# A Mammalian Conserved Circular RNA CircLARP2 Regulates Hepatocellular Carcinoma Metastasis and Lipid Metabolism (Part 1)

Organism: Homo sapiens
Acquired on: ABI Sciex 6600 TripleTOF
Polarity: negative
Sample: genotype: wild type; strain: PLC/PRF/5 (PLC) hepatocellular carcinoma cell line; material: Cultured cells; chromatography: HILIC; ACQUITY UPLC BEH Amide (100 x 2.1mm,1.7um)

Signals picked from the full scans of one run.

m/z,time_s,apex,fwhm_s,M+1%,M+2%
350.102,552,1.9e3,12,-,-
368.057,552,1.3e3,4,-,-
295.995,552,1.0e3,3,-,-
154.950,553,1.3e3,2,-,-
85.029,553,1.1e3,22,-,-
171.138,554,1.0e3,22,-,-
248.025,555,1.1e3,2,-,-
323.028,555,1.0e3,3,-,-
221.059,555,2.4e3,13,11,10
239.018,555,2.5e3,3,-,-
294.992,556,7.2e3,31,-,-
368.059,556,1.4e3,11,-,-
115.003,557,1.0e3,8,-,-
296.034,557,2.4e3,2,-,-
346.059,559,1.8e3,2,-,-
295.994,559,1.4e3,6,-,-
236.987,559,1.3e3,18,-,-
248.971,559,1.1e3,30,-,-
201.024,559,1.0e3,15,-,-
247.038,560,1.3e3,15,-,-
300.049,560,1.2e3,1,22,-
239.016,560,2.4e3,11,-,-
293.997,560,1.6e3,9,-,-
194.905,560,1.2e3,16,-,-
372.972,561,1.3e3,2,-,-
166.983,562,1.3e3,31,-,-
193.024,562,1.8e3,6,-,-
350.104,562,1.5e3,3,-,-
174.947,563,1.5e3,8,-,-
194.903,563,9.9e2,2,-,-
300.045,563,1.5e3,3,16,-
217.003,563,2.2e3,38,-,-
221.060,564,2.3e3,6,-,-
350.099,564,1.5e3,1,-,-
201.028,564,1.1e3,5,-,-
387.115,564,1.1e3,18,23,-
248.024,564,9.9e2,13,-,-
172.960,564,1.4e3,4,-,-
350.104,565,1.3e3,2,-,-
147.029,566,1.3e3,25,-,-
174.945,566,1.6e3,6,-,-
234.913,566,1.6e3,23,-,-
426.019,566,1.0e3,7,-,-
350.099,567,1.4e3,5,-,-
372.969,567,1.2e3,16,-,-
182.058,567,9.7e2,16,-,-
145.097,567,1.7e3,2,-,-
368.058,568,9.9e2,6,-,-
242.076,568,1.1e3,3,21,-
193.024,569,1.6e3,2,-,-
190.018,569,1.2e3,36,-,-
201.025,569,1.1e3,21,-,-
112.040,569,1.9e3,24,-,-
239.015,570,2.1e3,13,-,-
174.949,570,1.2e3,3,-,-
426.084,570,1.1e3,10,-,-
300.047,570,1.2e3,8,-,-
236.989,570,1.0e3,6,21,-
217.003,571,1.9e3,13,10,-
145.098,571,1.7e3,8,-,-
482.101,571,1.7e3,8,-,-
193.025,571,1.4e3,4,-,-
350.103,572,1.5e3,2,-,-
295.993,572,9.8e2,11,-,-
247.037,572,9.6e2,5,-,-
293.995,572,1.5e3,11,-,-
426.020,572,9.9e2,8,-,-
193.023,572,1.4e3,6,-,-
346.053,573,1.6e3,14,-,-
174.947,573,1.4e3,14,-,-
350.099,573,1.4e3,5,-,-
300.049,573,1.1e3,8,-,-
221.060,573,2.2e3,12,-,-
112.040,573,1.8e3,10,10,-
346.056,574,1.5e3,3,-,-
217.006,574,1.5e3,2,-,-
236.986,575,1.3e3,9,-,-
154.062,579,8.9e3,47,-,-
136.936,579,1.8e3,15,-,-
166.983,580,1.2e3,16,16,-
172.958,581,2.9e3,17,-,-
154.947,581,4.2e3,19,-,-
194.905,584,3.1e3,31,-,-
265.146,584,1.6e3,19,-,-
680.036,586,1.0e3,24,27,-
555.999,592,3.3e3,23,-,-
255.232,592,1.7e3,14,-,-
255.232,596,1.9e3,4,21,-
154.946,597,1.3e3,3,-,-
188.939,597,1.4e3,23,-,-
255.233,599,1.9e3,8,-,-
146.964,600,1.1e3,6,-,-
258.920,606,2.2e3,28,-,-
219.175,606,1.0e3,20,21,-
185.153,608,9.9e2,11,-,-
152.035,610,9.6e2,10,-,-
219.173,612,1.1e3,2,-,-
258.920,615,2.0e3,10,-,-
188.938,615,1.7e3,12,-,-
219.175,616,1.4e3,4,-,-
